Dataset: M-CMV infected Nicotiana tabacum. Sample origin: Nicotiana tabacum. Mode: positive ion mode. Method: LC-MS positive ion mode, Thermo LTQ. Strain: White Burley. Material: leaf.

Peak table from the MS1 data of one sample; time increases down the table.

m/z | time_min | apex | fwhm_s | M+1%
952.9 | 5.02 | 1.2e4 | 5 | -
663.8 | 5.02 | 1.1e4 | 2 | -
967.8 | 5.02 | 1.1e4 | 3 | -
272.4 | 5.03 | 5.4e4 | 3 | -
266.3 | 5.03 | 3.0e4 | 2 | -
826.3 | 5.03 | 3.0e4 | 3 | -
529.7 | 5.03 | 2.6e4 | 2 | -
699.4 | 5.03 | 2.6e4 | 3 | -
815.7 | 5.03 | 2.5e4 | 4 | -
817.6 | 5.03 | 1.6e4 | 3 | -
575.5 | 5.03 | 1.4e4 | 3 | -
249.3 | 5.03 | 1.4e4 | 6 | -
862.9 | 5.03 | 1.2e4 | 3 | -
489.6 | 5.03 | 1.2e4 | 4 | -
383.3 | 5.03 | 1.1e4 | 16 | -
746.0 | 5.03 | 1.1e4 | 9 | -
784.5 | 5.03 | 1.1e4 | 16 | 73
340.4 | 5.03 | 4.9e4 | 2 | -
244.3 | 5.03 | 3.0e4 | 2 | -
826.9 | 5.03 | 2.7e4 | 2 | -
314.5 | 5.03 | 2.2e4 | 4 | -
906.9 | 5.03 | 1.7e4 | 7 | -
320.5 | 5.03 | 1.7e4 | 4 | -
424.2 | 5.03 | 1.3e4 | 6 | -
669.6 | 5.03 | 1.3e4 | 9 | -
670.7 | 5.03 | 1.3e4 | 3 | -
610.3 | 5.03 | 1.2e4 | 8 | -
603.6 | 5.03 | 1.2e4 | 3 | -
768.0 | 5.03 | 1.2e4 | 5 | -
834.8 | 5.03 | 1.2e4 | 2 | -
825.0 | 5.03 | 1.1e4 | 4 | -
519.2 | 5.03 | 1.1e4 | 8 | -
774.7 | 5.03 | 1.1e4 | 5 | -
629.4 | 5.03 | 1.1e4 | 5 | -
538.3 | 5.03 | 1.1e4 | 3 | -
338.3 | 5.04 | 4.8e4 | 5 | -
251.2 | 5.04 | 3.4e4 | 2 | -
384.3 | 5.04 | 2.6e4 | 2 | -
790.8 | 5.04 | 1.5e4 | 4 | -
671.6 | 5.04 | 1.3e4 | 6 | -
791.9 | 5.04 | 1.3e4 | 8 | -
718.6 | 5.04 | 1.2e4 | 4 | -
743.0 | 5.04 | 1.1e4 | 4 | -
812.7 | 5.05 | 3.1e4 | 2 | 66
374.4 | 5.05 | 2.9e4 | 3 | -
334.3 | 5.05 | 2.7e4 | 4 | -
860.7 | 5.05 | 2.6e4 | 3 | -
810.2 | 5.05 | 2.2e4 | 5 | -
863.8 | 5.05 | 1.8e4 | 4 | 65
419.4 | 5.05 | 1.3e4 | 10 | -
810.8 | 5.05 | 1.1e4 | 9 | -
845.7 | 5.05 | 1.1e4 | 2 | -
526.6 | 5.05 | 1.1e4 | 8 | -
866.8 | 5.05 | 1.0e4 | 4 | -
483.3 | 5.05 | 5.8e4 | 2 | 33
298.5 | 5.05 | 5.4e4 | 2 | -
478.3 | 5.05 | 5.4e4 | 2 | 45
996.4 | 5.05 | 2.9e4 | 3 | -
986.7 | 5.05 | 2.2e4 | 6 | -
418.4 | 5.05 | 2.1e4 | 2 | -
846.6 | 5.05 | 1.7e4 | 4 | -
792.5 | 5.05 | 1.4e4 | 9 | -
493.6 | 5.05 | 1.1e4 | 3 | -
447.4 | 5.05 | 1.1e4 | 4 | -
814.8 | 5.06 | 4.4e4 | 2 | -
432.1 | 5.06 | 4.1e4 | 2 | -
793.8 | 5.06 | 2.6e4 | 2 | 74
429.2 | 5.06 | 1.6e4 | 7 | -
270.3 | 5.06 | 1.2e4 | 23 | -
408.4 | 5.06 | 1.0e4 | 5 | -
643.5 | 5.07 | 4.4e4 | 2 | 36
300.4 | 5.07 | 3.9e4 | 7 | -
583.6 | 5.07 | 3.0e4 | 6 | -
437.4 | 5.07 | 2.5e4 | 2 | 43
638.4 | 5.07 | 2.5e4 | 3 | 64
274.5 | 5.07 | 2.0e4 | 3 | -
324.4 | 5.07 | 1.8e4 | 5 | -
795.6 | 5.07 | 1.7e4 | 4 | -
282.3 | 5.07 | 1.6e4 | 2 | -
926.8 | 5.07 | 1.6e4 | 8 | -
400.5 | 5.07 | 1.5e4 | 1 | -
816.9 | 5.07 | 1.4e4 | 4 | -
892.8 | 5.07 | 1.4e4 | 7 | -
603.8 | 5.07 | 1.3e4 | 3 | -
828.7 | 5.07 | 1.3e4 | 5 | -
401.5 | 5.07 | 1.3e4 | 2 | -
884.5 | 5.07 | 1.3e4 | 5 | -
598.6 | 5.07 | 1.2e4 | 4 | -
865.9 | 5.07 | 1.2e4 | 4 | -
641.7 | 5.07 | 1.1e4 | 5 | -
878.9 | 5.07 | 1.1e4 | 4 | -
422.4 | 5.07 | 1.1e4 | 6 | -
572.7 | 5.07 | 1.0e4 | 6 | -
257.2 | 5.07 | 4.7e4 | 2 | -
480.5 | 5.07 | 2.5e4 | 2 | 47
277.3 | 5.07 | 2.1e4 | 2 | -
440.4 | 5.07 | 1.7e4 | 3 | -
539.5 | 5.07 | 1.2e4 | 4 | -
788.8 | 5.07 | 1.2e4 | 3 | -
930.9 | 5.07 | 1.2e4 | 7 | -
626.2 | 5.08 | 5.5e4 | 2 | 55
344.4 | 5.08 | 4.5e4 | 5 | -
708.4 | 5.08 | 1.8e4 | 1 | -
458.3 | 5.08 | 1.3e4 | 6 | -
457.4 | 5.08 | 1.3e4 | 13 | -
295.2 | 5.09 | 3.0e4 | 6 | -
781.1 | 5.09 | 1.4e4 | 4 | -
250.3 | 5.09 | 1.3e4 | 8 | -
219.2 | 5.09 | 1.3e4 | 11 | -
728.6 | 5.10 | 3.4e4 | 3 | -
566.5 | 5.10 | 1.7e4 | 3 | -
927.7 | 5.10 | 1.6e4 | 3 | 66
687.6 | 5.10 | 1.6e4 | 11 | -
584.6 | 5.10 | 1.4e4 | 7 | -
864.4 | 5.10 | 1.3e4 | 3 | -
958.0 | 5.10 | 1.1e4 | 4 | -
579.4 | 5.10 | 1.1e4 | 5 | -
747.4 | 5.10 | 1.1e4 | 8 | -
404.4 | 5.10 | 1.1e4 | 7 | -
381.3 | 5.11 | 4.4e4 | 2 | 35
359.4 | 5.11 | 4.1e4 | 2 | 34
910.9 | 5.11 | 2.4e4 | 4 | -
504.4 | 5.11 | 2.3e4 | 4 | -
320.1 | 5.11 | 1.8e4 | 2 | -
726.8 | 5.11 | 1.7e4 | 3 | -
609.7 | 5.11 | 1.6e4 | 2 | -
674.5 | 5.11 | 1.4e4 | 7 | -
527.5 | 5.11 | 1.3e4 | 6 | -
469.4 | 5.11 | 1.3e4 | 4 | -
843.8 | 5.11 | 1.3e4 | 4 | -
403.5 | 5.11 | 1.2e4 | 5 | -
509.5 | 5.11 | 6.1e4 | 3 | 38
715.6 | 5.11 | 6.0e4 | 3 | 49
312.5 | 5.11 | 5.9e4 | 2 | -
326.5 | 5.11 | 4.7e4 | 2 | -
710.0 | 5.11 | 3.1e4 | 2 | -
352.3 | 5.11 | 2.7e4 | 3 | -
221.2 | 5.11 | 2.2e4 | 2 | -
402.5 | 5.11 | 2.0e4 | 3 | -
713.6 | 5.11 | 1.9e4 | 10 | -
514.4 | 5.11 | 1.7e4 | 4 | -
605.6 | 5.11 | 1.5e4 | 6 | -
866.4 | 5.11 | 1.1e4 | 3 | -
331.4 | 5.12 | 4.9e4 | 3 | -
254.2 | 5.12 | 2.7e4 | 2 | -
723.7 | 5.12 | 2.2e4 | 3 | -
717.9 | 5.12 | 2.2e4 | 2 | -
739.5 | 5.12 | 2.2e4 | 3 | -
685.5 | 5.12 | 1.5e4 | 8 | -
659.6 | 5.13 | 5.6e4 | 2 | -
440.6 | 5.13 | 5.6e4 | 1 | -
441.5 | 5.13 | 4.4e4 | 2 | 28
436.3 | 5.13 | 4.3e4 | 3 | -
945.8 | 5.13 | 4.2e4 | 2 | 50
654.4 | 5.13 | 3.7e4 | 2 | -
768.4 | 5.13 | 2.9e4 | 6 | -
940.2 | 5.13 | 2.7e4 | 2 | 60
511.4 | 5.13 | 2.5e4 | 2 | -
315.2 | 5.13 | 2.5e4 | 2 | -
858.1 | 5.13 | 1.6e4 | 3 | -
725.1 | 5.13 | 1.6e4 | 6 | -
614.5 | 5.13 | 1.5e4 | 3 | -
904.2 | 5.13 | 1.5e4 | 6 | -
863.4 | 5.13 | 1.5e4 | 5 | -
513.3 | 5.13 | 1.4e4 | 5 | -
543.6 | 5.13 | 1.2e4 | 4 | -
317.4 | 5.13 | 5.8e4 | 2 | -
751.7 | 5.13 | 4.7e4 | 2 | 53
446.4 | 5.13 | 3.5e4 | 2 | 35
91.0 | 5.13 | 3.5e4 | 33 | -
794.0 | 5.13 | 3.3e4 | 4 | -
882.5 | 5.13 | 2.6e4 | 16 | -
460.4 | 5.13 | 2.5e4 | 1 | -
253.3 | 5.13 | 2.1e4 | 4 | -
745.6 | 5.13 | 2.1e4 | 2 | -
744.5 | 5.13 | 1.6e4 | 6 | -
461.5 | 5.13 | 1.5e4 | 5 | -
862.8 | 5.13 | 1.5e4 | 5 | -
706.4 | 5.13 | 1.5e4 | 5 | -
854.4 | 5.13 | 1.4e4 | 9 | -
821.1 | 5.13 | 1.3e4 | 3 | -
714.6 | 5.13 | 1.3e4 | 2 | -
761.2 | 5.13 | 1.2e4 | 5 | -
834.6 | 5.13 | 1.2e4 | 3 | -
759.2 | 5.14 | 6.2e4 | 2 | -
799.6 | 5.14 | 5.4e4 | 3 | 35
758.4 | 5.14 | 4.3e4 | 2 | -
231.2 | 5.14 | 2.9e4 | 2 | -
529.6 | 5.14 | 2.2e4 | 2 | -
502.4 | 5.14 | 2.2e4 | 3 | -
372.5 | 5.14 | 2.2e4 | 3 | -
867.1 | 5.14 | 1.7e4 | 4 | -
734.2 | 5.14 | 1.3e4 | 3 | -
743.7 | 5.14 | 1.2e4 | 9 | -
816.1 | 5.14 | 1.0e4 | 3 | -
217.1 | 5.15 | 4.8e4 | 2 | -
330.3 | 5.15 | 4.6e4 | 2 | -
335.3 | 5.15 | 3.5e4 | 2 | -
799.9 | 5.15 | 3.1e4 | 4 | 61
673.5 | 5.15 | 2.9e4 | 3 | -
239.2 | 5.15 | 2.8e4 | 4 | 24
757.5 | 5.15 | 2.5e4 | 3 | -
489.5 | 5.15 | 2.5e4 | 3 | 40
711.3 | 5.15 | 2.3e4 | 5 | -
269.3 | 5.15 | 2.1e4 | 4 | -
651.6 | 5.15 | 1.6e4 | 6 | -
977.8 | 5.15 | 1.1e4 | 5 | -
291.3 | 5.15 | 1.1e4 | 8 | -
300.5 | 5.15 | 1.1e4 | 2 | -
612.4 | 5.15 | 3.9e4 | 4 | 51
691.7 | 5.15 | 2.5e4 | 2 | -
293.3 | 5.15 | 2.4e4 | 3 | -
607.6 | 5.15 | 1.9e4 | 5 | -
608.7 | 5.15 | 1.6e4 | 6 | -
336.4 | 5.15 | 1.4e4 | 20 | -
686.4 | 5.15 | 1.4e4 | 5 | -
421.4 | 5.15 | 1.1e4 | 5 | -
617.5 | 5.16 | 5.4e4 | 2 | 31
257.3 | 5.16 | 4.3e4 | 3 | -
713.1 | 5.16 | 3.7e4 | 2 | -
275.2 | 5.16 | 3.5e4 | 3 | -
443.3 | 5.16 | 2.0e4 | 5 | -
636.7 | 5.16 | 2.0e4 | 4 | -
553.5 | 5.16 | 1.8e4 | 3 | -
258.3 | 5.16 | 1.7e4 | 13 | -
256.4 | 5.16 | 1.6e4 | 3 | -
730.6 | 5.16 | 1.0e4 | 3 | -
701.5 | 5.17 | 4.6e4 | 3 | 34
442.8 | 5.17 | 2.6e4 | 3 | -
567.5 | 5.18 | 3.6e4 | 2 | 48
781.0 | 5.18 | 1.5e4 | 5 | -
216.3 | 5.18 | 1.4e4 | 19 | -
228.2 | 5.18 | 1.4e4 | 5 | -
367.5 | 5.18 | 2.4e4 | 3 | -
631.6 | 5.18 | 1.4e4 | 4 | -
589.4 | 5.18 | 1.2e4 | 7 | -
770.5 | 5.18 | 1.1e4 | 7 | -
457.6 | 5.18 | 1.1e4 | 1 | -
880.5 | 5.19 | 2.9e4 | 1 | -
773.8 | 5.19 | 2.8e4 | 19 | 63
638.5 | 5.19 | 2.4e4 | 2 | -
243.4 | 5.19 | 2.3e4 | 3 | -
694.2 | 5.19 | 1.5e4 | 3 | -
865.2 | 5.19 | 1.4e4 | 5 | 79
566.8 | 5.19 | 1.4e4 | 4 | -
738.5 | 5.19 | 1.3e4 | 7 | -
667.4 | 5.19 | 1.2e4 | 13 | -
695.2 | 5.19 | 1.2e4 | 3 | -
491.6 | 5.19 | 1.1e4 | 7 | -
855.6 | 5.19 | 1.1e4 | 2 | -
763.4 | 5.19 | 1.1e4 | 4 | -
468.6 | 5.20 | 5.9e4 | 1 | 46
387.4 | 5.20 | 5.2e4 | 1 | 39
409.4 | 5.20 | 3.7e4 | 2 | 28
404.2 | 5.20 | 3.0e4 | 2 | 37
715.8 | 5.20 | 2.5e4 | 2 | -
437.5 | 5.20 | 2.5e4 | 2 | -
464.2 | 5.20 | 2.1e4 | 5 | -
721.5 | 5.20 | 2.1e4 | 7 | -
905.5 | 5.20 | 1.6e4 | 7 | -
238.2 | 5.20 | 1.2e4 | 6 | -
908.8 | 5.20 | 1.2e4 | 6 | -
465.3 | 5.20 | 1.1e4 | 3 | -
779.1 | 5.20 | 1.1e4 | 4 | -
725.8 | 5.20 | 1.1e4 | 3 | -
375.4 | 5.20 | 6.3e4 | 4 | -
294.3 | 5.20 | 4.7e4 | 1 | -
484.4 | 5.20 | 3.8e4 | 2 | 33
489.6 | 5.20 | 3.4e4 | 2 | -
368.5 | 5.20 | 2.6e4 | 4 | -
483.7 | 5.20 | 1.5e4 | 3 | -
515.5 | 5.20 | 1.5e4 | 2 | -
233.3 | 5.20 | 1.4e4 | 16 | -
510.3 | 5.20 | 1.3e4 | 3 | -
246.2 | 5.20 | 1.2e4 | 7 | -
720.7 | 5.20 | 1.2e4 | 6 | -
723.2 | 5.20 | 1.1e4 | 5 | -
677.6 | 5.20 | 1.0e4 | 5 | -
263.3 | 5.21 | 6.0e4 | 2 | -
249.3 | 5.21 | 5.7e4 | 3 | -
340.3 | 5.21 | 5.5e4 | 2 | -
310.2 | 5.21 | 3.9e4 | 2 | -
265.3 | 5.21 | 3.9e4 | 2 | -
321.4 | 5.21 | 3.5e4 | 4 | -
95.3 | 5.21 | 3.4e4 | 2 | -
361.4 | 5.21 | 2.3e4 | 6 | -
266.2 | 5.21 | 2.0e4 | 2 | -
127.1 | 5.21 | 1.9e4 | 4 | -
260.2 | 5.21 | 1.7e4 | 4 | -
141.1 | 5.21 | 1.6e4 | 3 | -
635.5 | 5.21 | 1.3e4 | 9 | -
174.2 | 5.21 | 1.3e4 | 3 | -
755.1 | 5.21 | 1.3e4 | 2 | -
521.1 | 5.21 | 1.2e4 | 5 | -
300.5 | 5.22 | 3.0e4 | 2 | -
828.6 | 5.22 | 2.2e4 | 8 | -
425.4 | 5.22 | 1.2e4 | 23 | -
812.9 | 5.22 | 1.1e4 | 7 | 66
726.9 | 5.22 | 6.0e4 | 1 | -
731.7 | 5.22 | 5.2e4 | 3 | 47
354.4 | 5.22 | 3.8e4 | 2 | -
327.4 | 5.22 | 3.3e4 | 5 | -
344.3 | 5.22 | 2.7e4 | 3 | -
717.3 | 5.22 | 2.3e4 | 3 | 68
911.7 | 5.22 | 1.5e4 | 6 | -
994.8 | 5.22 | 1.4e4 | 4 | -
308.3 | 5.22 | 1.3e4 | 4 | -
550.6 | 5.22 | 1.2e4 | 7 | -
981.9 | 5.22 | 1.1e4 | 2 | -
693.2 | 5.22 | 1.0e4 | 5 | -
852.4 | 5.22 | 1.0e4 | 6 | -
457.2 | 5.23 | 4.7e4 | 2 | 31
374.2 | 5.23 | 3.6e4 | 2 | -
724.3 | 5.23 | 3.1e4 | 3 | -
768.5 | 5.23 | 3.0e4 | 7 | -
379.3 | 5.23 | 2.8e4 | 3 | -
229.2 | 5.23 | 2.8e4 | 2 | -
794.8 | 5.23 | 2.6e4 | 3 | -
675.6 | 5.23 | 1.4e4 | 3 | -
992.5 | 5.23 | 1.2e4 | 5 | -
621.5 | 5.23 | 1.1e4 | 11 | -
705.0 | 5.23 | 1.1e4 | 3 | -
812.5 | 5.23 | 1.1e4 | 4 | 66
376.4 | 5.24 | 4.9e4 | 2 | -
795.2 | 5.24 | 1.3e4 | 5 | -
767.2 | 5.24 | 1.2e4 | 5 | -
364.3 | 5.24 | 1.2e4 | 7 | -
330.3 | 5.25 | 4.4e4 | 2 | -
644.7 | 5.25 | 3.5e4 | 2 | -
331.4 | 5.25 | 3.0e4 | 5 | -
623.5 | 5.25 | 2.2e4 | 4 | -
307.3 | 5.25 | 2.1e4 | 4 | -
601.1 | 5.25 | 1.8e4 | 3 | -
716.8 | 5.25 | 1.7e4 | 2 | -
122.2 | 5.25 | 1.6e4 | 11 | -
262.2 | 5.25 | 1.5e4 | 8 | -
637.5 | 5.25 | 1.2e4 | 6 | -
242.3 | 5.25 | 1.1e4 | 5 | -
599.1 | 5.25 | 1.0e4 | 2 | -
293.2 | 5.26 | 4.0e4 | 2 | -
294.2 | 5.26 | 2.8e4 | 3 | -
315.3 | 5.26 | 2.6e4 | 2 | -
879.7 | 5.26 | 2.3e4 | 5 | -
310.3 | 5.26 | 2.1e4 | 2 | -
855.9 | 5.26 | 2.0e4 | 4 | -
911.0 | 5.26 | 1.7e4 | 3 | -
605.5 | 5.26 | 1.6e4 | 6 | -
775.8 | 5.26 | 1.3e4 | 15 | -
258.3 | 5.26 | 1.1e4 | 7 | -
629.8 | 5.26 | 1.0e4 | 4 | -
729.5 | 5.26 | 6.3e4 | 2 | 45
478.3 | 5.26 | 3.5e4 | 1 | -
769.3 | 5.26 | 2.9e4 | 3 | -
483.5 | 5.26 | 2.2e4 | 4 | -
306.2 | 5.27 | 4.8e4 | 2 | -
479.5 | 5.27 | 2.0e4 | 3 | -
876.2 | 5.27 | 1.7e4 | 3 | -
928.7 | 5.27 | 1.6e4 | 3 | 70
906.0 | 5.27 | 1.5e4 | 4 | -
785.6 | 5.27 | 1.4e4 | 13 | -
965.8 | 5.27 | 1.3e4 | 3 | -
739.5 | 5.28 | 1.9e4 | 5 | -
429.4 | 5.28 | 1.8e4 | 2 | -
389.5 | 5.29 | 5.1e4 | 3 | -
359.5 | 5.29 | 3.6e4 | 3 | -
718.0 | 5.29 | 3.5e4 | 1 | -
723.6 | 5.29 | 3.1e4 | 2 | -
766.5 | 5.29 | 1.7e4 | 9 | -
667.5 | 5.29 | 1.7e4 | 3 | -
535.4 | 5.29 | 1.6e4 | 5 | -
765.7 | 5.29 | 1.4e4 | 9 | -
526.7 | 5.30 | 6.2e4 | 2 | -
527.7 | 5.30 | 3.9e4 | 2 | -
706.9 | 5.30 | 2.0e4 | 3 | -
907.3 | 5.30 | 1.9e4 | 4 | -
931.7 | 5.30 | 1.6e4 | 8 | -
913.0 | 5.30 | 1.2e4 | 3 | -
721.1 | 5.30 | 1.1e4 | 6 | -
858.6 | 5.31 | 2.5e4 | 7 | -
880.6 | 5.31 | 2.5e4 | 5 | -
832.7 | 5.31 | 2.1e4 | 2 | -
772.6 | 5.31 | 1.4e4 | 5 | -
811.8 | 5.31 | 1.1e4 | 2 | -
327.3 | 5.31 | 6.2e4 | 2 | -
314.2 | 5.31 | 2.8e4 | 2 | -
328.2 | 5.31 | 2.7e4 | 4 | -
859.7 | 5.31 | 2.3e4 | 4 | -
267.3 | 5.31 | 1.9e4 | 10 | -
966.2 | 5.31 | 1.6e4 | 2 | -
631.9 | 5.31 | 1.4e4 | 4 | -
635.3 | 5.31 | 1.3e4 | 4 | -
836.8 | 5.31 | 1.2e4 | 6 | -
945.7 | 5.31 | 1.2e4 | 2 | -
617.6 | 5.31 | 1.1e4 | 7 | -
734.7 | 5.31 | 1.1e4 | 7 | -
259.3 | 5.31 | 1.0e4 | 8 | -
618.5 | 5.32 | 5.6e4 | 2 | -
317.3 | 5.32 | 5.4e4 | 2 | -
619.6 | 5.32 | 5.1e4 | 2 | -
571.7 | 5.32 | 2.4e4 | 2 | -
